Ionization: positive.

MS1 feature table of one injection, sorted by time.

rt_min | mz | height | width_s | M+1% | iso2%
0.71 | 556.856 | 6.4e1 | 4 | - | -
0.71 | 756.837 | 6.0e1 | 3 | - | -
0.71 | 869.823 | 5.4e1 | 3 | - | -
0.71 | 727.848 | 5.4e1 | 3 | - | -
0.71 | 256.936 | 5.0e1 | 4 | - | -
0.71 | 899.789 | 4.8e1 | 3 | - | -
0.71 | 115.989 | 4.1e1 | 3 | - | -
0.71 | 203.969 | 3.4e1 | 3 | - | -
0.71 | 152.037 | 3.0e1 | 5 | - | -
0.71 | 678.824 | 2.6e1 | 4 | - | -
0.71 | 956.783 | 2.1e1 | 3 | - | -
0.71 | 983.809 | 1.9e1 | 3 | - | -
0.72 | 100.026 | 5.6e1 | 6 | - | -
0.72 | 296.944 | 5.4e1 | 4 | - | -
0.72 | 442.870 | 5.4e1 | 5 | - | -
0.72 | 116.987 | 5.1e1 | 3 | - | -
0.72 | 327.897 | 4.6e1 | 4 | - | -
0.72 | 583.889 | 4.2e1 | 4 | - | -
0.72 | 443.870 | 4.0e1 | 5 | - | -
0.72 | 271.943 | 3.0e1 | 3 | - | -
0.72 | 285.894 | 2.9e1 | 2 | - | -
0.72 | 884.803 | 2.6e1 | 3 | 85 | -
0.72 | 233.927 | 2.5e1 | 3 | - | -
0.72 | 866.815 | 2.5e1 | 3 | - | -
0.72 | 470.910 | 2.0e1 | 4 | - | -
0.73 | 411.927 | 7.2e1 | 4 | - | -
0.73 | 416.872 | 7.1e1 | 4 | - | -
0.73 | 244.871 | 6.7e1 | 3 | - | -
0.73 | 110.264 | 5.5e1 | 3 | - | -
0.73 | 481.854 | 5.4e1 | 3 | - | -
0.73 | 232.928 | 4.3e1 | 3 | - | -
0.73 | 898.799 | 2.8e1 | 3 | - | -
0.73 | 105.003 | 2.7e1 | 5 | - | -
0.73 | 186.962 | 2.2e1 | 3 | - | -
0.74 | 529.861 | 4.7e1 | 4 | - | -
0.74 | 483.853 | 4.5e1 | 4 | - | -
0.74 | 301.899 | 4.2e1 | 4 | - | -
0.74 | 367.874 | 3.0e1 | 4 | - | -
0.74 | 222.912 | 2.6e1 | 4 | - | -
0.74 | 839.826 | 2.0e1 | 3 | - | -
0.74 | 818.778 | 1.2e1 | 4 | - | -
0.78 | 358.836 | 6.7e1 | 3 | - | -
0.78 | 276.874 | 6.3e1 | 3 | - | -
0.79 | 207.891 | 6.3e1 | 3 | - | -
0.79 | 928.489 | 6.0e1 | 3 | - | -
0.85 | 134.046 | 6.1e1 | 4 | - | -
0.85 | 120.066 | 4.8e1 | 3 | - | -
0.85 | 397.861 | 4.1e1 | 2 | - | -
0.87 | 221.027 | 2.6e1 | 4 | - | -
0.90 | 513.120 | 4.5e1 | 3 | - | -
0.91 | 129.056 | 4.6e1 | 3 | - | -
0.92 | 441.100 | 6.2e1 | 2 | - | -
0.92 | 868.247 | 5.1e1 | 3 | - | -
0.92 | 1190.401 | 3.5e1 | 3 | - | -
0.92 | 115.039 | 3.4e1 | 4 | - | -
0.93 | 219.098 | 7.1e1 | 2 | - | -
0.93 | 696.214 | 7.0e1 | 4 | - | -
0.93 | 527.153 | 6.0e1 | 3 | - | -
0.93 | 618.229 | 5.1e1 | 2 | - | -
0.93 | 1750.009 | 5.0e1 | 2 | - | -
0.93 | 109.028 | 4.8e1 | 3 | - | -
0.93 | 337.090 | 4.7e1 | 2 | - | -
0.93 | 558.086 | 3.5e1 | 4 | - | -
0.93 | 187.107 | 3.5e1 | 3 | - | -
0.93 | 157.013 | 3.4e1 | 5 | - | -
0.93 | 820.250 | 3.1e1 | 2 | - | -
0.93 | 351.067 | 2.8e1 | 4 | - | -
0.94 | 448.172 | 5.5e1 | 4 | - | -
0.94 | 174.074 | 4.6e1 | 2 | - | -
0.94 | 152.058 | 3.9e1 | 3 | - | -
0.94 | 883.256 | 3.6e1 | 2 | - | -
0.95 | 381.548 | 5.9e1 | 3 | - | -
0.95 | 1080.255 | 2.3e1 | 4 | - | -
0.95 | 106.052 | 2.2e1 | 5 | - | -
0.96 | 134.048 | 5.8e1 | 8 | - | -
0.96 | 837.135 | 4.1e1 | 6 | - | -
0.96 | 1139.238 | 3.8e1 | 3 | - | -
0.96 | 354.107 | 3.6e1 | 4 | - | -
0.96 | 775.130 | 2.9e1 | 4 | - | -
0.96 | 1201.234 | 6.1e1 | 2 | - | -
0.96 | 805.178 | 4.5e1 | 2 | - | -
0.96 | 777.135 | 3.2e1 | 3 | - | -
0.97 | 279.035 | 5.0e1 | 4 | - | -
0.97 | 322.094 | 2.0e1 | 3 | - | -
0.98 | 305.133 | 2.1e1 | 5 | - | -
0.98 | 258.111 | 1.9e1 | 3 | - | -
0.99 | 138.058 | 3.2e1 | 4 | - | -
0.99 | 758.996 | 2.0e1 | 3 | - | -
0.99 | 212.845 | 1.2e1 | 3 | - | -
1.00 | 174.891 | 2.5e1 | 5 | - | -
1.00 | 1101.076 | 1.8e1 | 3 | - | -
1.00 | 104.072 | 1.5e1 | 3 | - | -
1.00 | 570.126 | 1.4e1 | 5 | - | -
1.01 | 169.015 | 7.2e1 | 4 | - | -
1.01 | 227.020 | 3.3e1 | 4 | - | -
1.01 | 836.116 | 2.6e1 | 6 | - | -
1.02 | 874.057 | 2.7e1 | 6 | - | -
1.02 | 397.035 | 2.1e1 | 4 | - | -
1.02 | 725.176 | 1.5e1 | 4 | - | -
1.02 | 1202.242 | 1.5e1 | 4 | - | -
1.03 | 805.174 | 4.5e1 | 4 | - | -
1.03 | 494.009 | 2.6e1 | 5 | - | -
1.03 | 1239.194 | 2.4e1 | 3 | - | -
1.03 | 433.021 | 1.9e1 | 6 | - | -
1.03 | 525.168 | 1.6e1 | 5 | - | -
1.05 | 230.993 | 3.6e1 | 4 | - | -
1.05 | 486.033 | 1.8e1 | 9 | - | -
1.05 | 860.104 | 1.8e1 | 4 | - | -
1.05 | 106.050 | 1.6e1 | 6 | - | -
1.06 | 275.995 | 4.2e1 | 3 | - | -
1.06 | 143.036 | 1.8e1 | 3 | - | -
1.07 | 396.034 | 6.7e1 | 14 | - | -
1.07 | 495.014 | 3.9e1 | 6 | - | -
1.07 | 457.008 | 2.0e1 | 7 | - | -
1.07 | 145.052 | 1.9e1 | 10 | - | -
1.07 | 487.043 | 1.6e1 | 4 | - | -
1.07 | 531.047 | 1.7e1 | 4 | - | -
1.07 | 141.956 | 1.2e1 | 4 | - | -
1.08 | 531.065 | 2.4e1 | 15 | - | -
1.09 | 306.001 | 2.3e1 | 5 | - | -
1.12 | 463.065 | 2.3e1 | 4 | - | -
1.12 | 603.079 | 1.4e1 | 4 | - | -
1.12 | 189.037 | 1.9e1 | 3 | - | -
1.13 | 279.040 | 2.1e1 | 3 | - | -
1.13 | 113.965 | 1.8e1 | 12 | - | -
1.14 | 143.031 | 2.5e1 | 3 | - | -
1.14 | 244.989 | 1.4e1 | 6 | - | -
1.14 | 324.023 | 1.4e1 | 5 | - | -
1.15 | 499.111 | 2.9e1 | 8 | - | -
1.16 | 365.100 | 6.1e1 | 7 | - | -
1.16 | 157.015 | 3.0e1 | 7 | - | -
1.17 | 165.057 | 2.7e1 | 6 | - | -
1.17 | 169.015 | 1.6e1 | 5 | - | -
1.18 | 157.010 | 2.6e1 | 9 | - | -
1.18 | 349.985 | 1.4e1 | 4 | - | -
1.18 | 165.052 | 2.9e1 | 4 | - | -
1.18 | 129.023 | 1.9e1 | 6 | - | -
1.18 | 435.010 | 1.4e1 | 6 | - | -
1.19 | 265.011 | 3.1e1 | 3 | - | -
1.20 | 141.962 | 2.3e1 | 3 | - | -
1.20 | 115.038 | 1.7e1 | 7 | - | -
1.21 | 264.025 | 2.6e1 | 4 | - | -
1.22 | 396.035 | 3.7e1 | 10 | - | -
1.22 | 157.014 | 3.2e1 | 3 | - | -
1.22 | 130.967 | 1.5e1 | 6 | - | -
1.23 | 148.063 | 6.0e1 | 4 | - | -
1.23 | 363.000 | 4.5e1 | 9 | - | -
1.23 | 325.039 | 4.6e1 | 4 | - | -
1.25 | 129.018 | 2.6e1 | 4 | - | -
1.26 | 365.107 | 4.3e1 | 5 | - | -
1.26 | 230.986 | 2.3e1 | 5 | - | -
1.26 | 259.964 | 1.9e1 | 4 | - | -
1.27 | 397.027 | 1.8e1 | 5 | - | -
1.29 | 130.050 | 3.7e1 | 13 | - | -
1.29 | 247.041 | 2.9e1 | 8 | - | -
1.29 | 127.042 | 2.4e1 | 6 | - | -
1.29 | 460.192 | 2.3e1 | 3 | - | -
1.29 | 102.054 | 1.5e1 | 4 | - | -
1.31 | 141.960 | 2.8e1 | 6 | - | -
1.32 | 460.200 | 4.9e1 | 3 | - | -
1.32 | 157.014 | 4.1e1 | 6 | - | -
1.32 | 115.041 | 2.4e1 | 14 | - | -
1.32 | 145.963 | 1.7e1 | 3 | - | -
1.32 | 466.011 | 1.2e1 | 5 | - | -
1.33 | 146.092 | 7.1e1 | 2 | - | -
1.33 | 261.057 | 3.9e1 | 4 | - | -
1.33 | 143.037 | 2.5e1 | 7 | - | -
1.33 | 544.094 | 2.3e1 | 5 | - | -
1.34 | 386.027 | 3.2e1 | 4 | - | -
1.34 | 263.014 | 6.5e1 | 6 | - | -
1.34 | 124.040 | 4.4e1 | 3 | - | -
1.34 | 440.028 | 1.9e1 | 4 | - | -
1.34 | 143.959 | 1.3e1 | 4 | - | -
1.37 | 111.009 | 2.2e1 | 7 | - | -
1.37 | 314.968 | 1.3e1 | 5 | - | -
1.38 | 393.990 | 2.5e1 | 6 | - | -
1.38 | 451.983 | 2.0e1 | 6 | - | -
1.38 | 437.989 | 1.9e1 | 5 | - | -
1.39 | 263.954 | 1.5e1 | 6 | - | -
1.40 | 230.995 | 2.5e1 | 8 | - | -
1.40 | 290.137 | 2.1e1 | 5 | - | -
1.41 | 152.059 | 2.3e1 | 6 | - | -
1.42 | 141.959 | 3.1e1 | 6 | - | -
1.42 | 113.966 | 2.2e1 | 17 | - | -
1.43 | 128.952 | 2.1e1 | 5 | - | -
1.45 | 104.053 | 4.3e1 | 6 | - | -
1.45 | 147.075 | 1.3e1 | 4 | - | -
1.46 | 175.021 | 1.9e1 | 5 | - | -
1.47 | 347.964 | 1.2e1 | 7 | - | -
1.48 | 461.971 | 4.5e1 | 5 | - | -
1.49 | 450.977 | 6.9e1 | 4 | - | -
1.49 | 452.994 | 5.1e1 | 6 | - | -
1.49 | 187.026 | 2.3e1 | 5 | - | -
1.49 | 443.955 | 2.1e1 | 4 | - | -
1.50 | 421.012 | 3.7e1 | 4 | - | -
1.50 | 588.051 | 2.1e1 | 3 | - | -
1.50 | 123.005 | 2.0e1 | 3 | - | -
1.50 | 454.973 | 1.5e1 | 5 | - | -
1.51 | 405.984 | 6.3e1 | 4 | - | -
1.51 | 157.018 | 5.4e1 | 6 | - | -
